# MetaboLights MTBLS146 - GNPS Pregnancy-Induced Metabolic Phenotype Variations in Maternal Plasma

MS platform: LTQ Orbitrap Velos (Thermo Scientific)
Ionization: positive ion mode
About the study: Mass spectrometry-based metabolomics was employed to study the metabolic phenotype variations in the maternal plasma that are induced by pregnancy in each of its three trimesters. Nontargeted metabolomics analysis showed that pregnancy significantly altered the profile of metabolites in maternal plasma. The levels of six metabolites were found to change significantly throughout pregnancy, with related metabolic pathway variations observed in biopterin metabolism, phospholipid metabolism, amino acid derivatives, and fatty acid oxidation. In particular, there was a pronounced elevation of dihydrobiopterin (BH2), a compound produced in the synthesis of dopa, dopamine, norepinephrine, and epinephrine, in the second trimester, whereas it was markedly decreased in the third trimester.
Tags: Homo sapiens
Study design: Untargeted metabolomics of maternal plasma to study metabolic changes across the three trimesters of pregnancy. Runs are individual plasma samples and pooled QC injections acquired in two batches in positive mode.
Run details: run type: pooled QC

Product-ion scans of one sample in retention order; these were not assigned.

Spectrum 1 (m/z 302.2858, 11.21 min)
132.0979 999
201.1580 977
202.1602 433
104.0939 334
131.1130 236
183.1478 208
285.2319 185
246.2959 153
158.1828 151
173.1410 139
228.2387 114
176.1462 106
150.1213 82
220.2630 59
155.1416 49
258.3062 36
219.1979 32
116.1209 31
141.1694 26
184.2292 22
75.0211 14
157.1732 14
133.0767 13

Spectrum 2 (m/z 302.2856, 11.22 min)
201.1442 999
132.1154 918
202.1490 430
104.0894 291
183.1375 239
131.1095 232
246.2562 178
158.1708 151
285.2402 140
103.1073 128
176.1261 120
173.1412 118
150.0988 92
228.2800 87
155.1156 49
90.0885 37
219.1949 37
220.2562 36
116.1323 35
159.1901 34
141.1099 29
115.1159 28
129.1407 26
258.2737 24
122.1152 22
99.1058 21
184.1664 21
97.0950 14

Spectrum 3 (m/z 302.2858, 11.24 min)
201.1953 999
132.1173 942
202.1768 436
104.0945 314
131.1213 240
183.1615 214
246.2977 152
285.2796 145
158.1647 131
103.0971 126
173.1391 124
176.1699 120
228.2426 88
150.1252 75
155.1477 54
220.1663 47
90.1038 35
159.1741 33
157.1701 32
115.1035 31
127.1321 30
219.1821 29
258.3157 27
89.1169 17
101.0961 12
184.2150 12
130.1443 11
285.9579 11

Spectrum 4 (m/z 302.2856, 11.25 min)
201.1640 999
132.1236 945
202.1732 431
104.1198 319
131.1283 242
183.1710 229
246.2779 184
285.2560 169
158.1809 150
173.1295 135
103.1074 114
176.1694 100
228.2834 99
150.1129 60
155.1467 53
258.2677 43
141.0938 43
90.0890 43
220.1873 40
115.1308 36
159.1160 33
219.1709 31
116.1401 27
129.1322 26
99.0902 25
122.1106 19
157.1173 19
184.1427 19

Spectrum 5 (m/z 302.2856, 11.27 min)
201.1498 999
132.0922 883
202.1394 489
104.1063 341
131.1252 248
183.1637 225
246.2580 173
173.1316 135
158.1499 131
103.1323 128
228.2369 125
285.2425 110
176.1598 101
150.0831 82
155.1665 51
220.2163 45
115.0966 39
90.0965 37
159.1490 33
219.2180 32
170.2107 30
122.0756 24
184.1899 21
129.1298 20
99.1076 19
133.1038 14
101.1338 13
97.1171 11

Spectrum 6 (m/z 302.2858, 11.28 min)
201.1018 999
132.1151 950
202.1240 413
104.0834 324
131.1052 276
183.1362 220
246.2570 188
158.1232 147
103.0705 130
173.1266 123
285.2532 113
176.1369 99
228.2303 83
150.0951 81
284.3268 63
155.1123 48
220.1378 47
90.0734 45
219.1058 43
159.1120 38
141.0998 32
115.0573 32
116.1064 29
129.1591 26
127.1372 25
240.2954 24
157.0933 20
75.0563 19

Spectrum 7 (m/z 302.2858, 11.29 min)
132.0970 999
201.1428 913
202.1409 436
104.0916 364
131.0871 277
183.1506 220
246.2422 185
158.1223 152
103.0946 132
176.1318 126
173.1300 109
228.2885 102
150.0996 91
285.2369 82
284.3066 75
220.2195 45
155.1458 43
219.1633 39
141.0897 38
115.0711 35
258.2310 35
116.0869 32
159.1782 27
122.1019 25
129.1704 22
127.0975 21
99.1257 19
157.1023 18

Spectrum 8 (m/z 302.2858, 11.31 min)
132.0782 999
201.1252 808
202.1029 353
104.1013 339
131.1006 250
183.1092 180
158.1375 175
246.2879 135
176.1224 124
173.1070 110
228.2090 100
284.3542 87
150.1274 82
155.0941 45
90.0498 42
220.1838 41
285.2455 40
258.2749 34
159.1421 32
170.2090 29
129.1524 25
219.1364 24
240.2695 24
115.1479 23
130.1370 23
184.1478 22
141.1498 21
122.1024 19

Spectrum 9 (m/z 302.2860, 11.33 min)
132.0967 999
201.1722 774
202.1645 348
104.0994 344
131.0955 276
183.1428 184
158.1348 163
103.1033 149
246.2811 135
176.1414 121
284.3495 108
173.1441 104
228.2495 88
150.0903 75
285.2767 53
258.2547 50
170.1918 42
90.0820 38
219.2283 31
141.1206 31
220.2105 31
159.1838 30
214.1851 23
157.1068 21
127.0961 20
129.1353 18
102.1235 14
184.0988 14

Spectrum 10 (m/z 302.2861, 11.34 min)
132.1082 999
201.1687 790
202.1611 383
104.0905 317
131.1337 233
284.3542 198
183.1796 180
158.1355 137
103.1053 129
246.2688 127
176.1506 114
173.0801 105
228.2462 88
150.1148 78
285.2795 52
240.2779 47
220.1853 45
258.2395 44
219.1825 40
214.1994 38
155.1344 37
90.1080 33
170.1632 28
116.1451 27
159.1458 26
115.1425 24
270.2859 23
259.1880 22

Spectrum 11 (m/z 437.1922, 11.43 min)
303.2384 999
407.2709 92
419.3521 75
377.3103 53
304.2184 47
391.2844 42
379.2802 31
243.2251 28
259.1760 27
401.3805 26
409.3150 19
405.3617 17
393.3521 16
231.2018 15
159.1705 15
347.3459 11
408.4164 11

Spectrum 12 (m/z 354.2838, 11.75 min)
103.1157 999
175.1222 858
337.1672 246
163.1378 15
119.0600 14
173.9831 11

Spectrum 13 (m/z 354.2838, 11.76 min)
103.1371 999
175.0929 866
337.2949 242
163.1983 18
119.1552 11

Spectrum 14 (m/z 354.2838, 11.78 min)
103.1187 999
175.1056 892
337.3315 240
119.0432 14
322.2703 14

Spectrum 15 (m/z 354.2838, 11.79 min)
103.0891 999
175.1040 877
337.3315 198
336.7212 57
163.1739 14
119.0632 13
308.2903 11
322.1516 11
173.8629 11

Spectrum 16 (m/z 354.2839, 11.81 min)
103.1154 999
175.0940 868
337.3635 226
163.1440 15
335.3329 12
322.2464 11

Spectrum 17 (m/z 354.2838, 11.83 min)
175.1560 999
337.3539 268
322.2023 24
309.3718 21
308.2828 13
310.2988 13
163.1399 12
335.1705 11
311.3384 10

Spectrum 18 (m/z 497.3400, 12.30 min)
478.6553 999
479.5446 529
185.1956 40
480.2921 23
258.2829 15
419.4008 12

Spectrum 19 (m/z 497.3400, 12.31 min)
479.4022 999
185.0754 124
258.1194 32
419.3205 18
313.3796 18
420.4380 10

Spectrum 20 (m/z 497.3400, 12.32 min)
478.4191 999
479.3476 490
184.0927 381
185.0915 37
480.0140 16

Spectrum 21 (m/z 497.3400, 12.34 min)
184.0632 999
479.4096 719
185.0474 73
258.1326 20
313.3863 11

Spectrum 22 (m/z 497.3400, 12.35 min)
478.6808 999
184.1372 285
479.4167 281
185.1087 25
480.0397 13

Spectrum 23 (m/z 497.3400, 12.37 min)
478.6529 999
479.4445 278
184.0922 249
185.0915 22

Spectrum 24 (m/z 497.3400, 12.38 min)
479.3878 999
184.1190 785
185.1063 78
480.1156 39
258.2033 14

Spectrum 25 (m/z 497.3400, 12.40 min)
478.6537 999
184.2321 462
479.3881 231
185.0715 22
480.0860 11

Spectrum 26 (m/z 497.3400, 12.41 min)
479.4107 999
184.1206 989
185.1159 80
480.1400 28
258.2237 19

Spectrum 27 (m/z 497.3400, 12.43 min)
184.0957 999
479.4044 836
185.0872 79
258.1921 17

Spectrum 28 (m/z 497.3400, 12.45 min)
479.4408 999
184.1096 839
185.0925 78
258.2166 18

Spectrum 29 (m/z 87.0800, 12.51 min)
55.0293 999
57.0003 144
69.0921 106
59.0861 25
53.0413 11

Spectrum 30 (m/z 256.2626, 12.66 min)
88.1142 999
102.1084 983
116.1566 458
130.1566 207
172.1791 176
186.1779 172
158.1616 162
144.1660 159
200.1553 120
100.1346 96
214.2076 92
97.1344 90
85.1210 63
226.1970 62
95.0938 60
107.1243 60
135.0999 57
74.0770 51
109.1289 49
111.1432 45
93.0611 44
241.2368 43
228.2747 42
225.2513 39
81.0658 33
213.1818 29
239.1379 28
123.1238 28

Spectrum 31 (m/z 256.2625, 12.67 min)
88.1231 999
102.1282 969
116.1572 432
130.1144 221
186.1619 170
144.1593 168
172.2043 157
200.1847 121
214.2325 100
100.1342 84
97.1288 82
85.1143 69
83.1046 68
226.1522 65
74.0714 57
107.1240 54
93.0823 47
149.1407 35
225.2184 33
241.2668 33
228.1912 32
219.2682 27
213.1309 25
109.0937 25
139.1310 20
237.2390 18
227.0290 18
239.2836 15

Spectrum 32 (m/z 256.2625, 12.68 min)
158.1989 999
144.1522 908
186.2112 861
214.2350 482
95.1261 316
74.1057 305
135.1741 273
226.1861 267
241.1857 245
149.1346 192
213.2574 181
225.1399 162
227.1697 136
163.2056 128
211.1715 100
153.1645 88
167.1896 82
242.2037 50
239.2849 47

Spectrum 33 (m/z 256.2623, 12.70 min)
88.1054 999
102.1278 959
130.1299 211
172.2062 204
158.1640 178
186.1649 176
144.1902 133
214.2145 113
100.1030 83
226.1994 71
95.1108 63
81.0945 49
135.1616 49
74.1045 47
241.1333 39
149.1399 35
125.1193 35
213.2140 32
219.2387 31
89.0578 15
239.1770 15
227.0630 15
128.1257 12
156.1318 12
187.1700 12
215.2132 11
177.2059 10

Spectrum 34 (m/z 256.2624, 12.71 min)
88.1045 999
102.1086 959
116.1574 445
130.1443 218
186.1709 180
158.1707 170
172.1398 163
144.1643 144
200.2115 120
97.1232 101
226.1939 88
100.1198 82
214.2171 78
85.1217 68
95.1222 60
135.1546 55
241.0965 48
107.1334 41
125.1464 41
149.0567 37
114.0981 36
219.2673 35
225.1882 34
213.1498 25
123.1215 23
163.0897 23
237.2966 22
228.2204 18

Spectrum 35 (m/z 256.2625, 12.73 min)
88.0799 999
102.1069 936
116.1308 372
130.1324 215
172.1422 162
144.0882 150
158.0877 122
186.1540 122
200.1738 120
97.1227 102
214.2622 97
226.2266 71
100.1401 61
81.0532 58
95.0851 57
225.1754 57
135.1812 56
111.1368 44
125.1212 36
241.1197 36
109.1283 36
149.1384 34
114.1480 30
86.1206 30
213.1709 18
123.1399 17
227.1619 16
212.1916 13

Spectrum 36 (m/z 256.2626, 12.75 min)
88.1159 999
102.1293 951
116.1372 450
172.1811 214
130.1478 202
186.1805 181
200.1842 174
144.1456 171
158.1580 168
214.1933 103
226.2184 99
100.0982 84
83.0571 81
111.1160 63
135.1474 61
95.1231 60
225.1635 54
213.1737 45
241.2157 43
109.1332 42
107.1463 42
228.2248 30
227.1541 30
139.1065 29
212.2083 22
163.1688 21
187.2173 19
211.1474 14

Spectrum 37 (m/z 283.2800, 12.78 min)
265.3328 999
149.1405 183
135.1704 142
163.1731 141
150.1879 131
164.2136 127
178.1645 124
142.1647 116
192.1915 114
121.1044 104
114.1464 102
213.2556 102
109.1139 101
137.1120 95
156.1742 95
227.2484 95
136.1302 93
191.2028 93
170.1428 91
151.1501 89
226.2245 88
199.2159 88
240.2281 84
184.1808 82
165.1654 73
168.2137 65
198.2020 64
185.1819 63

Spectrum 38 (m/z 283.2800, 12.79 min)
266.3098 999
248.2803 791
265.3219 391
247.3026 336
149.1470 71
163.1712 63
95.1272 56
150.1622 51
164.1950 50
178.1984 50
114.1512 47
128.1420 42
109.1451 42
177.1672 39
142.1764 39
136.1817 39
151.1887 39
121.1402 36
199.2032 35
212.2128 33
184.1617 32
198.1775 32
266.9822 31
191.1610 31
125.1358 31
139.1362 29
185.2050 29
129.1467 28

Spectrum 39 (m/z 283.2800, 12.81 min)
266.3019 999
248.2869 773
265.3199 295
247.3003 242
149.1429 58
95.1326 53
150.1268 48
163.1690 48
135.1297 48
109.1468 42
97.1176 42
114.1233 41
227.2260 37
178.1992 37
128.1301 36
192.1329 35
136.1408 34
121.1413 34
177.1601 34
199.1836 34
213.1684 33
111.1277 33
123.1318 31
156.1452 31
191.1303 30
142.1189 29
185.1955 27
157.1264 27

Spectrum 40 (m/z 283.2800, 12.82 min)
248.3089 999
149.1607 71
164.1926 71
178.2102 62
135.1614 62
150.1841 61
163.1771 58
142.1679 50
213.2659 49
192.1645 48
227.2793 47
191.1973 43
170.1974 43
151.1818 40
184.1865 38
177.1858 37
139.1493 34
198.2101 34
171.2186 32
129.1467 31
240.2601 31
182.2067 28
96.1331 26
112.1495 25
167.2054 25
181.1909 24
157.1894 24
226.2548 23

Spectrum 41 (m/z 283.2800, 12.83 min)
248.3136 999
163.1705 61
164.1978 55
149.1696 55
95.1251 53
150.1317 51
177.2162 46
227.2518 43
191.2391 41
114.1364 41
199.2439 40
142.1792 37
156.2031 37
192.1748 36
128.1559 36
185.1674 35
240.2697 35
137.1681 35
198.1797 34
178.1738 33
125.1683 33
166.1708 32
123.1556 31
182.2191 30
184.1998 30
151.2001 30
121.1377 29
212.2238 29

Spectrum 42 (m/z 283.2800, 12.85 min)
266.3176 999
248.3029 763
247.3021 282
149.1204 52
150.1648 51
163.1613 50
109.1113 47
164.1532 47
135.1452 46
178.2007 41
170.2007 37
125.1544 37
192.1827 37
114.1110 36
177.1873 36
128.1269 34
227.2170 33
198.1866 31
136.1338 30
156.1228 29
226.2497 28
240.2477 28
184.1670 27
153.1443 26
137.1553 26
152.1578 26
191.1790 26
121.1337 26

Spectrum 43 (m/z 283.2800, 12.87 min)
266.3299 999
248.2960 817
265.3334 321
247.3076 221
149.1112 53
163.1397 52
164.1198 52
111.1486 43
150.1609 42
199.1445 40
142.1486 39
178.1516 39
177.1822 39
136.1293 38
114.1040 35
109.1239 35
227.2264 34
192.1754 34
156.1618 34
137.1812 32
128.1378 31
170.2209 31
185.1407 30
151.1449 30
121.1467 29
240.1928 28
191.1736 26
152.1510 26

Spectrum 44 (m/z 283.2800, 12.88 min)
248.3034 999
247.3018 291
164.1939 69
149.1391 67
95.1325 67
150.1364 62
163.1873 61
135.1352 60
111.1280 56
97.1338 51
178.1798 48
227.2711 47
151.1798 46
192.1899 46
177.1703 42
240.2103 42
128.1415 41
136.1450 40
185.1728 40
121.1350 40
152.1888 37
142.1161 36
170.1819 36
156.1577 36
191.1721 35
213.2020 33
199.1973 32
137.1534 32

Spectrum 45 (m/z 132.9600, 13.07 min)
89.0105 999
101.0318 478
87.0114 104
104.9510 57
90.0738 34
88.0963 20
119.0712 11

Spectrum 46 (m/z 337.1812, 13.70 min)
333.2863 999
331.2714 935
237.1472 810
251.1839 348
239.1460 258
265.1839 188
334.2817 171
169.0691 167
332.3322 167
283.1964 141
279.2218 122
285.2805 121
238.1508 110
329.2629 110
223.1138 110
253.1658 110
225.1352 107
211.1114 91
293.2914 89
281.2145 86
267.2177 77
183.0595 73
252.2034 73
307.2528 73
305.2691 72
309.2746 70
289.2552 69
165.0843 64

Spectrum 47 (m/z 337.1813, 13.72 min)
333.2445 999
331.2538 984
237.1202 803
251.1452 375
239.1353 290
265.1683 193
334.2425 167
169.0415 163
332.2747 160
285.2035 148
283.2018 143
223.1164 141
329.2542 138
279.1958 130
238.1303 115
225.1039 113
253.1727 106
281.2036 95
293.2207 85
183.0407 85
267.1989 77
252.1641 74
211.0816 71
305.2010 67
307.2412 65
278.1870 63
179.1148 62
264.1741 59

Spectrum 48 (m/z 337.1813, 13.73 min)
331.2234 999
333.2289 921
237.1051 858
251.1314 350
239.1209 292
265.1570 205
334.2294 174
332.2549 173
169.0331 169
283.1712 149
279.1744 138
223.0962 136
329.1999 134
285.2105 128
253.1488 122
238.1156 114
225.0914 113
183.0296 86
281.1711 85
293.2207 82
211.0632 78
267.1966 77
307.2246 68
252.1360 66
209.0621 66
305.1725 66
193.0856 62
278.1809 61

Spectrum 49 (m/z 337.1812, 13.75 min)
333.2900 999
331.2645 965
237.1361 803
251.1735 355
239.1445 268
265.1853 215
332.2687 191
169.0543 163
334.3000 143
285.2485 142
283.2280 135
253.1960 135
223.1325 130
279.2080 126
329.2500 119
238.1253 115
225.1280 104
281.2098 102
211.1216 83
293.2339 83
252.1965 82
267.2149 80
183.0448 70
307.2558 70
179.0984 68
305.1929 67
193.0763 66
165.0934 60

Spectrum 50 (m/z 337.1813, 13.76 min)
331.2994 999
333.2844 963
237.1431 815
251.1891 363
239.1676 274
265.2151 213
169.0925 167
332.2822 165
334.2869 165
283.2620 149
329.2664 135
285.2516 131
223.1246 128
279.2382 124
253.1794 123
238.1691 123
225.1273 104
281.2189 92
183.0961 90
293.2601 87
211.1302 85
307.2701 73
267.2632 73
252.1837 71
305.1958 67
165.1148 65
179.0970 64
309.2655 61

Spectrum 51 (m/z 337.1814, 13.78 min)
331.2734 999
333.2860 917
237.1604 813
251.1671 362
239.1525 265
265.2043 200
332.2757 155
329.2426 149
169.0340 148
223.1259 147
334.2691 145
285.2253 136
283.2059 131
279.2245 123
253.1819 119
225.1263 102
238.1309 99
293.2400 80
183.0589 76
281.2271 75
307.2474 73
211.1966 72
165.1048 70
267.1941 69
193.1069 63
252.1490 62
289.2454 61
250.2034 61
